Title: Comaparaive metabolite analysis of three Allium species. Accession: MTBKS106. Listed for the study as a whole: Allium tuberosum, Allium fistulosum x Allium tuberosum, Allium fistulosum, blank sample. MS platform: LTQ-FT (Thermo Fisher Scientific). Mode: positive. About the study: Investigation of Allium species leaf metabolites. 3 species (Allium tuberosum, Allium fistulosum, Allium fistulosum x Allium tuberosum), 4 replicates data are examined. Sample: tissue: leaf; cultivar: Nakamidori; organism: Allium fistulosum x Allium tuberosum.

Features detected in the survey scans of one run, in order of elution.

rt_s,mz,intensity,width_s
2390,599.399,1.9e4,13
2392,1102.670,1.4e4,9
2394,379.038,9.7e4,212
2394,315.086,2.7e4,106
2394,578.812,1.8e4,20
2396,810.873,3.1e4,24
2398,558.920,2.3e4,47
2398,962.795,2.0e4,9
2401,655.390,8.4e4,10
2401,466.127,1.4e4,26
2405,358.332,2.6e4,9
2405,1355.077,2.4e4,9
2406,483.050,1.5e4,14
2406,811.455,1.4e4,30
2410,376.032,3.5e4,71
2410,540.940,2.5e4,34
2410,630.192,1.5e4,32
2412,810.937,4.2e4,251
2412,378.040,3.6e4,10
2412,1469.428,3.2e4,29
2412,1116.050,3.2e4,21
2412,1116.802,3.0e4,18
2412,1129.532,2.3e4,6
2412,683.090,1.9e4,45
2412,1115.800,1.8e4,27
2414,224.012,6.6e4,16
2414,1102.571,4.8e4,23
2414,1488.070,2.6e4,12
2414,1487.734,2.3e4,18
2414,142.098,2.0e4,34
2414,343.266,1.5e4,101
2414,227.983,1.5e4,63
2414,414.010,1.4e4,31
2416,1102.822,7.7e4,25
2416,1116.300,4.7e4,18
2416,389.116,3.3e4,213
2416,1488.402,3.0e4,15
2416,1102.321,2.8e4,31
2416,1471.097,2.7e4,19
2416,269.016,2.2e4,12
2416,269.814,1.8e4,15
2416,667.177,1.8e4,41
2418,1103.323,4.3e4,18
2418,540.605,2.8e4,14
2418,359.750,1.9e4,33
2418,1469.696,1.6e4,14
2420,1470.765,4.5e4,27
2420,381.036,4.3e4,30
2420,297.082,3.6e4,40
2420,904.026,1.9e4,23
2420,318.090,1.8e4,37
2420,280.248,1.4e4,56
2422,480.157,4.9e4,211
2422,615.405,3.0e4,21
2422,818.914,2.2e4,30
2422,539.615,1.9e4,31
2422,1488.735,1.9e4,15
2422,903.826,1.8e4,17
2422,552.428,1.6e4,15
2424,554.176,4.5e4,195
2424,539.622,2.3e4,10
2424,389.100,1.4e4,23
2426,593.158,2.0e4,10
2426,609.240,1.7e4,32
2426,316.088,1.7e4,38
2428,538.149,3.1e4,29
2428,558.585,2.9e4,13
2430,359.746,1.9e4,19
2433,224.012,6.7e4,7
2433,376.031,3.6e4,24
2433,756.110,3.0e4,106
2433,779.542,2.1e4,41
2437,810.450,2.3e4,249
2437,1142.671,2.2e4,9
2437,483.050,1.9e4,47
2437,537.142,1.4e4,40
2439,469.354,5.7e4,166
2439,625.358,4.2e4,9
2439,309.998,3.0e4,165
2439,962.797,2.3e4,22
2439,625.276,1.6e4,45
2439,345.282,1.5e4,27
2441,391.109,6.0e4,77
2441,315.089,4.6e4,106
2441,818.415,1.9e4,59
2441,716.524,1.8e4,13
2441,269.808,1.7e4,30
2444,446.254,7.3e4,9
2444,515.137,3.6e4,7
2444,253.086,2.8e4,93
2444,538.149,2.5e4,36
2444,685.188,1.5e4,34
2446,790.244,9.6e4,11
2446,846.445,9.2e4,9
2446,649.386,7.3e4,9
2446,296.609,6.7e4,11
2446,556.164,5.7e4,11
2446,378.040,4.1e4,11
2446,1023.459,3.9e4,13
2446,276.096,3.7e4,7
2446,794.237,3.5e4,11
2446,516.296,2.5e4,7
2446,299.149,2.4e4,7
2446,463.122,2.3e4,21
2446,1017.522,2.1e4,11
2446,539.146,1.9e4,80
2448,415.217,3.4e4,9
2448,1023.519,3.2e4,9
2448,1495.727,1.7e4,20
2450,446.254,8.9e4,11
2452,297.082,3.3e4,7
2452,470.357,2.4e4,64
2452,757.559,1.8e4,16
2452,1125.686,1.6e4,25
2453,542.282,6.4e4,9
2453,1123.598,5.8e4,10
2453,353.269,5.4e4,11
2453,305.637,4.3e4,12
2453,615.237,2.4e4,9
2453,614.239,2.2e4,9
2453,516.315,1.5e4,7
2455,615.247,9.9e4,12
2455,464.130,6.8e4,165
2455,285.124,6.2e4,14
2455,810.434,5.2e4,28
2455,381.036,4.2e4,27
2455,625.359,4.0e4,10
2455,1029.638,3.4e4,7
2455,1067.573,2.3e4,12
2455,515.337,1.6e4,11
2457,315.088,4.7e4,11
2457,818.915,1.8e4,19
2457,389.105,1.8e4,16
2457,783.557,1.4e4,34
2459,655.391,2.6e4,11
2462,537.141,1.8e4,30
2464,224.012,6.7e4,42
2464,810.883,3.0e4,23
2464,782.555,2.7e4,29
2466,389.116,3.6e4,37
2468,480.158,4.7e4,54
2469,224.012,4.7e4,11
2469,610.295,3.7e4,21
2469,563.056,1.7e4,9
2471,810.381,3.8e4,18
2471,869.491,3.5e4,12
2471,887.502,3.1e4,9
2471,1052.508,2.9e4,12
2471,488.446,2.6e4,72
2471,316.088,1.5e4,39
2471,311.995,1.4e4,18
2476,540.939,2.3e4,56
2476,481.157,1.9e4,28
2478,464.130,7.0e4,28
2478,391.109,6.0e4,38
2478,273.112,4.9e4,9
2478,418.748,1.4e4,16
2480,1470.430,1.9e4,10
2480,811.373,1.6e4,26
2480,818.415,1.5e4,13
2482,409.031,3.0e4,241
2482,1123.648,1.5e4,14
2483,962.548,1.8e4,19
2483,1102.670,1.5e4,29
2483,757.111,1.4e4,26
2485,379.039,9.8e4,90
2485,376.028,2.4e4,12
2485,1409.126,1.7e4,8
2487,465.128,6.0e4,91
2487,378.029,2.8e4,98
2487,488.446,2.3e4,14
2487,740.508,1.4e4,40
2488,611.287,6.5e4,317
2488,376.032,3.5e4,62
2488,600.424,3.2e4,11
2488,264.090,3.0e4,36
2490,558.921,1.9e4,46
2490,371.101,1.4e4,26
2490,489.450,1.4e4,9
2491,236.184,7.7e4,35
2491,532.349,3.1e4,9
2491,962.046,2.8e4,39
2491,1052.510,2.4e4,11
2491,305.638,2.1e4,8
2491,1123.644,1.6e4,35
2491,1123.594,1.4e4,6
2492,568.192,1.9e4,28
2492,685.188,1.5e4,26
2494,810.872,3.1e4,24
2494,810.341,2.6e4,38
2494,615.247,2.3e4,9
2494,812.420,2.3e4,13
2494,556.173,2.2e4,116
2496,810.884,3.2e4,44
2496,783.593,2.3e4,33
2496,609.312,2.0e4,94
2497,480.158,5.0e4,16
2497,537.142,2.2e4,22
2499,318.090,2.0e4,38
2499,142.098,2.0e4,21
2501,869.492,2.7e4,10
2501,316.089,1.8e4,55
2502,376.032,3.8e4,16
2502,338.109,2.3e4,106
2504,925.414,1.0e5,12
2504,489.037,2.4e4,58
2506,316.660,2.3e4,10
2507,541.616,1.5e4,20
2509,469.354,6.9e4,70
2509,142.097,2.1e4,6
2510,818.415,2.4e4,16
2510,812.420,2.0e4,34
2510,345.282,2.0e4,47
2512,609.240,2.1e4,20
2512,1120.731,1.5e4,28
2514,464.131,7.5e4,25
2514,142.098,1.8e4,15
2514,758.554,1.5e4,22
2515,1409.461,1.9e4,20
2515,541.275,1.7e4,27
2517,224.012,6.1e4,65
2519,714.508,3.5e4,329
2521,381.036,4.3e4,81
2521,293.211,2.4e4,9
2524,297.083,4.7e4,87
2524,317.096,1.9e4,55
2524,818.916,1.8e4,22
2526,391.109,6.6e4,32
2526,682.091,4.6e4,178
2526,783.530,2.0e4,14
2526,537.158,1.6e4,25
2529,810.903,9.0e4,341
2529,264.090,2.6e4,53
2529,551.426,1.6e4,30
2531,1070.074,1.9e4,17
2533,630.192,2.8e4,74
2533,558.587,1.9e4,17
2534,1057.346,3.2e4,39
2534,1125.688,1.8e4,46
2534,811.374,1.4e4,20
2536,810.383,4.1e4,94
2536,563.057,1.7e4,20
2539,757.111,2.2e4,25
2539,1056.562,1.4e4,18
2541,480.158,4.4e4,12
2541,599.400,3.1e4,15
2543,389.116,3.6e4,52
2543,810.872,2.4e4,13
2543,856.260,1.7e4,15
2544,1056.846,7.5e4,129
2544,1408.458,5.2e4,50
2544,463.119,1.9e4,30
2546,376.032,3.4e4,16
2546,358.368,2.8e4,10
2546,609.312,1.8e4,35
2548,540.604,2.7e4,15
2549,1056.344,7.1e4,94
2549,811.384,1.6e4,29
2549,612.802,1.6e4,34
2549,1057.061,1.6e4,10
2551,537.158,1.8e4,26
2552,1057.096,5.5e4,32
2552,1407.791,1.5e4,10
2554,391.109,7.3e4,18
2554,760.578,1.7e4,47
2554,962.297,1.7e4,24
2556,810.880,3.2e4,28
2556,818.916,1.7e4,21
2557,464.131,8.6e4,16
2557,1132.742,3.6e4,74
2557,254.175,3.6e4,12
2557,466.128,1.9e4,20
2557,717.527,1.6e4,16
2559,1056.094,2.7e4,78
2559,213.149,2.5e4,12
2559,1102.669,1.4e4,43
2561,540.614,1.0e5,305
2561,721.418,3.0e4,25
2561,512.274,2.9e4,60
2561,540.939,2.1e4,34
2561,418.748,2.1e4,23
2561,812.422,2.0e4,50
2561,390.106,1.8e4,24
2561,685.189,1.6e4,8
2562,488.447,3.2e4,66
2562,463.137,3.0e4,37
2562,389.104,2.5e4,11
2562,482.155,1.8e4,14
2564,810.437,4.3e4,184
2564,1101.666,2.6e4,38
2564,142.098,1.5e4,19
2566,1056.595,8.6e4,132
2566,778.540,4.9e4,252
2567,465.128,7.0e4,67
2567,419.250,2.3e4,37
2569,658.409,4.3e4,12
2569,1408.793,3.6e4,82
2570,464.131,9.3e4,19
2571,810.400,1.0e5,547
2571,483.051,1.9e4,6
2571,481.157,1.7e4,77
2571,520.138,1.7e4,47
2573,718.467,4.0e4,13
2573,249.206,3.0e4,10
2573,784.545,1.6e4,14
2573,392.108,1.4e4,12
2573,628.184,1.4e4,114
2574,599.411,8.0e4,17
2574,376.032,5.6e4,67
2574,463.125,4.4e4,27
2576,584.437,6.5e4,12
2576,309.998,3.3e4,107
2576,810.880,3.1e4,29
2576,1409.129,2.9e4,17
2576,1495.719,2.5e4,18
2576,599.400,1.8e4,17
2577,398.364,3.4e4,7
2577,540.605,2.7e4,32
2580,378.029,4.3e4,69
2580,389.118,3.7e4,8
2580,224.012,3.0e4,11
2580,142.098,1.4e4,18
2581,610.296,4.3e4,79
2581,1056.564,1.8e4,51
2582,1057.348,3.2e4,16
2582,249.206,3.0e4,10
2582,757.559,2.1e4,60
2584,810.382,3.6e4,67
2584,224.012,3.0e4,10
2585,780.557,1.7e4,10
2585,578.312,1.6e4,15
2587,465.128,6.8e4,9
2587,382.030,3.3e4,67
2587,280.249,1.7e4,49
2590,418.749,3.1e4,67
2590,345.282,1.8e4,29
2591,554.166,1.7e4,13
2593,619.438,4.6e4,17
2593,463.125,4.2e4,14
2593,1409.464,2.1e4,19
2594,391.109,7.7e4,22
2594,783.545,3.8e4,20
2594,1409.129,3.0e4,8
2594,470.358,2.7e4,10
2594,540.605,2.5e4,36
2594,541.617,1.7e4,22
2594,253.086,1.6e4,28
2594,489.450,1.5e4,71
2594,489.037,1.5e4,32
2594,343.227,1.4e4,6
2596,866.487,2.2e4,45
2597,811.405,4.3e4,22
2597,389.105,3.0e4,14
2597,611.158,1.7e4,57
2599,541.282,4.7e4,71
2602,480.158,6.2e4,350
2602,866.738,5.1e4,33
2602,867.476,3.2e4,14
2602,813.466,2.6e4,22
2602,779.544,2.3e4,33
2602,1138.048,1.9e4,33
2604,1137.639,4.4e4,43
2604,537.142,2.8e4,82
2604,705.423,2.6e4,15
2604,297.137,1.6e4,16
2604,376.027,1.6e4,48
2606,1137.711,2.2e4,26
2606,776.235,2.2e4,21
2606,902.515,1.8e4,23
2606,561.380,1.7e4,10
2607,540.948,9.4e4,282
2607,308.001,3.8e4,295
2607,867.238,2.9e4,48
2609,463.124,4.8e4,29
2609,378.029,4.0e4,35
2611,465.129,6.7e4,15
2611,315.093,5.7e4,14
2611,389.117,3.8e4,8
2611,540.940,3.3e4,39
2611,224.012,2.7e4,56
2612,866.988,3.2e4,37
2612,517.338,3.1e4,8
2612,1136.969,2.8e4,40
2612,1138.305,2.2e4,19
2612,1137.378,1.7e4,25
2614,198.185,1.5e4,15
2616,1137.973,3.5e4,29
2616,249.206,3.2e4,64
2616,1408.127,3.1e4,19
2616,554.168,1.6e4,15
2618,607.266,1.7e4,19
2618,464.125,1.5e4,22
2619,548.336,5.2e4,10
2623,465.128,6.7e4,15
2624,673.325,4.3e4,10
2626,378.028,3.1e4,10
2628,345.282,1.9e4,23
2628,1137.714,1.7e4,17
2629,488.447,3.5e4,93
2629,389.119,3.5e4,23
